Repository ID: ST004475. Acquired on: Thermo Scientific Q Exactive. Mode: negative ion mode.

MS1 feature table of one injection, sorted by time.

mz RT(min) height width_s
300.001 9.68 4.2e4 4
134.895 9.69 1.3e5 22
198.893 9.69 9.7e4 26
198.899 9.69 5.2e4 15
114.934 9.69 4.9e4 12
323.029 9.69 3.8e4 5
211.001 9.69 3.7e4 13
165.040 9.69 3.4e4 7
259.022 9.70 1.9e5 8
136.892 9.70 4.1e4 15
356.999 9.70 3.5e4 5
78.937 9.71 2.5e5 5
159.939 9.71 7.9e4 18
194.860 9.71 5.5e4 7
265.042 9.71 5.5e4 8
296.820 9.71 4.4e4 10
105.955 9.71 3.3e4 9
117.929 9.73 1.0e5 12
179.884 9.73 3.8e4 22
96.939 9.74 3.4e5 4
158.939 9.74 3.1e5 16
603.965 9.74 3.0e5 8
527.970 9.74 1.7e5 10
312.464 9.74 1.0e5 7
292.915 9.74 6.4e4 10
160.935 9.75 1.7e5 13
293.486 9.75 9.3e4 8
625.947 9.75 7.8e4 12
701.942 9.75 6.6e4 8
262.032 9.75 3.9e4 7
238.981 9.75 3.5e4 16
252.491 9.76 2.9e5 9
263.475 9.76 1.2e5 11
254.959 9.76 1.1e5 24
297.153 9.76 7.8e4 161
587.979 9.76 5.7e4 8
506.352 9.76 4.0e4 5
301.475 9.76 3.2e4 12
156.998 9.79 8.2e4 14
505.624 9.79 4.3e4 9
312.172 9.80 3.4e4 60
158.925 9.81 2.4e5 10
723.924 9.81 3.2e4 12
135.051 9.81 3.1e4 31
370.979 9.82 8.0e4 8
140.963 9.83 1.7e5 5
156.998 9.85 7.3e4 6
402.011 9.86 9.4e4 8
83.049 9.87 4.0e4 4
80.917 9.88 3.3e4 35
164.021 9.89 5.7e4 27
336.887 9.91 9.3e4 44
105.955 9.91 4.5e4 7
254.913 9.92 2.1e5 55
97.001 9.93 2.4e5 5
179.038 9.93 2.3e5 43
194.859 9.93 3.1e4 17
140.963 9.95 1.9e5 7
156.998 9.95 7.1e4 4
78.981 9.99 1.5e5 16
95.976 10.00 3.3e4 45
156.998 10.01 7.5e4 2
136.863 10.03 3.2e4 5
156.998 10.05 7.0e4 4
475.989 10.05 5.7e4 21
399.994 10.06 4.9e4 26
497.971 10.06 3.8e4 28
442.017 10.10 7.9e4 14
378.013 10.11 1.2e5 22
244.084 10.11 5.6e4 22
281.039 10.11 3.4e4 23
136.863 10.11 3.0e4 6
294.993 10.12 6.5e4 25
97.000 10.14 3.6e5 8
98.974 10.14 2.0e5 21
115.004 10.14 6.7e4 49
241.961 10.14 3.5e4 11
97.001 10.16 2.6e5 4
140.964 10.16 1.6e5 15
324.083 10.17 4.7e4 27
213.086 10.17 3.2e4 34
259.022 10.18 3.2e4 10
504.943 10.18 3.1e4 8
275.017 10.18 3.0e4 10
96.939 10.19 3.2e5 5
156.999 10.19 7.4e4 18
83.001 10.19 4.2e4 14
96.961 10.20 3.6e5 7
402.995 10.20 1.6e5 12
132.086 10.20 9.1e4 26
240.977 10.20 5.5e4 10
97.000 10.21 2.9e5 2
122.985 10.21 1.4e5 27
362.039 10.21 4.1e4 32
78.936 10.25 1.1e5 11
167.973 10.25 3.0e4 29
96.939 10.26 2.9e5 16
140.963 10.26 1.9e5 8
83.001 10.26 4.6e4 58
241.959 10.26 3.9e4 30
97.000 10.28 2.6e5 5
78.937 10.32 6.8e4 6
83.001 10.32 3.4e4 6
96.960 10.35 2.9e5 7
140.963 10.36 1.8e5 7
97.000 10.38 2.4e5 6
83.049 10.38 4.3e4 29
141.070 10.39 1.8e5 4
134.866 10.39 6.9e4 54
173.104 10.40 6.8e4 25
179.038 10.42 2.0e5 9
165.041 10.42 4.6e4 324
140.963 10.43 1.9e5 6
203.092 10.44 3.8e4 352
141.071 10.45 1.7e5 7
652.171 10.45 6.5e4 6
78.982 10.45 5.7e4 4
105.955 10.45 4.2e4 4
83.049 10.45 3.7e4 6
96.960 10.47 2.1e5 26
96.939 10.48 2.0e5 9
156.999 10.48 7.3e4 8
134.865 10.49 9.9e4 64
140.963 10.52 1.8e5 6
104.021 10.55 6.4e4 172
333.029 10.57 3.4e5 9
306.067 10.57 6.2e4 9
334.528 10.57 3.3e4 10
141.070 10.58 1.8e5 6
97.000 10.58 1.6e5 5
671.055 10.59 3.2e4 10
132.868 10.60 1.6e5 174
334.026 10.60 1.5e5 9
633.127 10.60 7.2e4 10
333.531 10.60 5.9e4 10
105.955 10.60 5.5e4 4
306.040 10.60 4.5e4 14
709.121 10.60 4.2e4 10
140.964 10.61 1.8e5 6
96.939 10.61 1.6e5 7
78.937 10.61 5.1e4 7
136.863 10.61 5.0e4 37
83.001 10.61 3.7e4 7
177.077 10.63 4.2e4 179
535.084 10.63 3.6e4 8
179.038 10.65 2.1e5 11
148.906 10.65 5.7e4 181
79.957 10.66 5.9e4 18
140.963 10.67 1.9e5 14
402.011 10.68 3.6e4 14
105.955 10.69 4.5e4 14
423.030 10.71 7.5e4 20
481.977 10.71 6.5e4 16
159.939 10.71 4.5e4 36
97.000 10.72 1.5e5 10
83.049 10.72 4.3e4 27
141.071 10.73 1.9e5 7
140.963 10.76 1.9e5 13
156.999 10.77 7.7e4 20
78.981 10.80 4.0e4 41
141.071 10.83 1.8e5 12
115.004 10.83 4.8e4 17
97.000 10.89 1.1e5 8
140.963 10.93 1.9e5 5
156.999 10.94 8.1e4 23
521.983 10.98 5.4e4 25
442.017 10.99 4.7e4 26
140.963 11.00 1.8e5 4
96.939 11.01 1.0e5 7
141.071 11.04 1.9e5 10
535.084 11.05 2.0e5 13
115.004 11.06 4.5e4 26
105.955 11.09 3.9e4 8
83.049 11.10 4.2e4 29
140.963 11.12 1.8e5 13
141.070 11.13 1.6e5 8
140.963 11.13 1.4e5 3
140.963 11.17 1.8e5 19
98.974 11.25 5.9e4 14
145.155 11.25 3.9e4 13
227.101 11.28 1.2e5 38
265.057 11.28 6.1e4 28
181.135 11.28 3.2e4 342
241.086 11.28 3.0e4 26
140.964 11.30 1.5e5 5
156.998 11.32 7.6e4 5
145.042 11.33 4.3e4 19
156.998 11.36 7.5e4 3
97.000 11.41 8.6e4 16
140.964 11.48 1.7e5 9
105.955 11.48 3.9e4 23
83.050 11.48 3.7e4 8
141.071 11.49 1.8e5 3
145.154 11.50 3.5e4 18
156.999 11.51 8.0e4 19
98.974 11.51 4.5e4 5
105.017 11.52 1.2e5 177
97.000 11.52 6.7e4 5
155.874 11.53 4.4e4 176
83.001 11.58 3.3e4 6
97.000 11.59 7.4e4 15
105.955 11.59 3.7e4 8
98.974 11.66 4.2e4 8
217.108 11.71 3.0e4 109
140.963 11.73 1.8e5 11
83.001 11.73 4.3e4 13
140.964 11.78 1.7e5 4
141.071 11.78 1.3e5 3
136.863 11.78 3.5e4 22
98.974 11.83 4.2e4 6
141.071 11.86 1.8e5 26
98.974 11.87 3.7e4 4
140.964 11.90 1.7e5 4
96.939 11.91 6.2e4 9
140.963 11.95 1.6e5 7
217.108 11.96 3.6e4 34
98.974 11.98 3.8e4 6
181.947 12.05 3.7e4 191
105.955 12.07 3.6e4 4
98.974 12.09 3.8e4 6
140.963 12.11 1.7e5 10
96.939 12.11 5.6e4 6
83.001 12.11 4.3e4 6
146.966 12.14 3.0e5 122
141.071 12.15 1.7e5 5
105.955 12.15 3.4e4 6
98.974 12.17 3.2e4 6
156.999 12.20 8.4e4 31
98.974 12.22 3.7e4 3
105.955 12.25 3.9e4 6
97.000 12.27 5.7e4 9
98.974 12.28 3.6e4 4
140.963 12.29 1.6e5 7
156.998 12.29 7.7e4 9
242.176 12.33 7.1e4 326
98.974 12.33 3.3e4 4
282.958 12.37 1.0e5 99
105.955 12.39 4.1e4 11
291.145 12.39 3.8e4 150
83.050 12.39 3.7e4 8
259.119 12.41 8.6e4 358
180.924 12.41 4.6e4 165
98.974 12.41 3.6e4 3
141.071 12.43 1.9e5 12
83.049 12.43 4.6e4 10
231.087 12.44 4.9e4 238
273.134 12.44 3.2e4 217
156.998 12.45 6.9e4 6
260.892 12.46 3.6e4 73
161.082 12.46 3.5e4 186
141.070 12.47 1.2e5 4
140.963 12.48 2.0e5 3
277.129 12.48 6.0e4 175
83.001 12.48 4.6e4 30
96.939 12.49 6.9e4 6
217.108 12.49 3.5e4 20
156.998 12.51 7.0e4 4
105.955 12.52 4.4e4 5
173.045 12.53 9.4e4 360
223.020 12.54 1.7e5 145
260.976 12.54 1.1e5 293
127.997 12.54 7.8e4 67
140.963 12.55 2.1e5 5
96.939 12.55 6.6e4 4
141.070 12.57 6.1e4 4
105.955 12.58 4.3e4 6
200.955 12.58 3.2e4 104
83.050 12.59 3.4e4 8
136.863 12.59 3.4e4 33
156.999 12.61 8.7e4 17
140.963 12.65 2.1e5 6
234.976 12.69 7.2e4 174
246.981 12.69 5.3e4 84
224.803 12.69 4.2e4 48
141.070 12.70 2.0e5 17
97.000 12.70 6.2e4 4
83.049 12.70 4.0e4 4
158.082 12.72 1.3e5 2
124.052 12.72 1.2e5 2
130.051 12.72 1.0e5 2
144.067 12.72 9.3e4 2
172.098 12.72 8.7e4 3
271.228 12.72 6.0e4 2
173.118 12.72 4.4e4 2
105.955 12.72 3.9e4 4
305.023 12.72 3.9e4 7
364.961 12.72 3.5e4 61
162.020 12.72 3.4e4 4
120.987 12.73 3.1e4 49
140.963 12.74 1.9e5 2
218.006 12.74 7.5e4 140
299.006 12.74 3.6e4 33
205.072 12.76 5.4e4 54
136.863 12.76 3.1e4 7
143.991 12.77 6.2e4 85
204.971 12.78 5.7e4 89
83.049 12.78 4.1e4 6
105.955 12.79 4.1e4 7
158.082 12.80 1.2e5 2
172.098 12.80 8.9e4 6
144.067 12.80 8.5e4 2
99.047 12.80 4.8e4 56
186.113 12.80 4.6e4 4
213.113 12.80 3.1e4 10
175.061 12.81 8.8e4 56
174.992 12.82 1.7e5 115
161.046 12.82 1.2e5 46
191.056 12.82 8.6e4 21
99.006 12.84 2.6e5 43
143.916 12.84 1.5e5 44
99.926 12.85 1.9e5 48
115.004 12.85 7.7e4 39
83.049 12.85 3.6e4 17
132.982 12.85 3.6e4 37
103.004 12.88 3.6e5 12
177.040 12.89 5.4e4 26
98.972 12.90 4.6e4 10
141.071 12.91 1.5e5 18
189.040 12.91 4.7e4 15
129.077 12.93 3.6e4 11
105.955 12.94 3.8e4 6
175.025 12.95 5.1e4 8
203.056 12.95 4.5e4 19
114.934 12.95 3.5e4 42
205.035 12.98 3.3e4 17
196.976 12.99 4.3e4 8
136.892 13.00 4.7e4 26
115.921 13.01 3.7e4 24
134.895 13.02 1.5e5 39
117.929 13.02 8.1e4 41
158.939 13.03 1.9e5 59
96.939 13.03 1.1e5 7
98.974 13.03 7.3e4 36
156.999 13.04 1.1e5 18
294.993 13.04 5.5e4 19
236.953 13.04 3.9e4 24
184.986 13.04 3.1e4 18
111.009 13.05 1.6e5 24
196.895 13.05 7.7e4 18
195.906 13.05 7.4e4 26
505.988 13.05 7.0e4 21
159.939 13.05 4.7e4 22
254.913 13.05 3.3e4 21
105.955 13.06 3.4e4 4
97.001 13.07 8.6e4 14
140.963 13.09 1.5e5 4
96.939 13.09 1.1e5 4
314.905 13.09 6.0e4 24
78.936 13.09 3.4e4 6
154.940 13.09 3.4e4 5
194.946 13.11 2.7e5 24
174.947 13.11 2.6e5 39
176.936 13.11 1.2e5 24
96.939 13.12 1.0e5 13
159.965 13.14 8.2e4 22
97.000 13.15 1.1e5 10
83.049 13.15 4.0e4 20
78.981 13.15 3.5e4 16
156.998 13.19 1.0e5 7
213.150 13.19 8.3e4 2
269.212 13.19 8.2e4 2
158.082 13.19 7.5e4 2
297.243 13.19 7.2e4 2
184.098 13.19 7.0e4 60
98.025 13.25 3.2e5 3
111.020 13.25 3.1e5 3
117.056 13.25 2.5e5 3
116.035 13.25 1.9e5 3
130.051 13.25 1.2e5 3
92.034 13.25 9.0e4 3
144.067 13.25 7.9e4 3
158.082 13.25 7.6e4 3
118.051 13.25 7.1e4 3
299.202 13.25 4.6e4 12
127.015 13.25 3.9e4 4
88.997 13.25 3.4e4 3
140.964 13.26 1.7e5 9
97.000 13.26 8.7e4 10
140.963 13.34 1.4e5 4
141.070 13.34 1.2e5 3
96.939 13.34 7.6e4 4
157.123 13.35 1.9e5 170
156.999 13.36 1.1e5 11
141.071 13.37 1.5e5 8
155.063 13.37 3.5e4 24
171.139 13.38 1.1e5 169
115.004 13.38 3.3e4 14
105.955 13.39 3.7e4 5
141.070 13.44 1.3e5 9
140.963 13.44 1.1e5 4
141.071 13.46 1.5e5 15
140.963 13.49 1.5e5 3
96.939 13.49 6.9e4 4
83.001 13.49 3.9e4 37
154.940 13.49 3.6e4 32
179.038 13.50 2.6e5 175
140.963 13.54 1.5e5 10
140.963 13.58 9.7e4 3
98.974 13.60 4.1e4 8
143.108 13.64 1.5e5 170
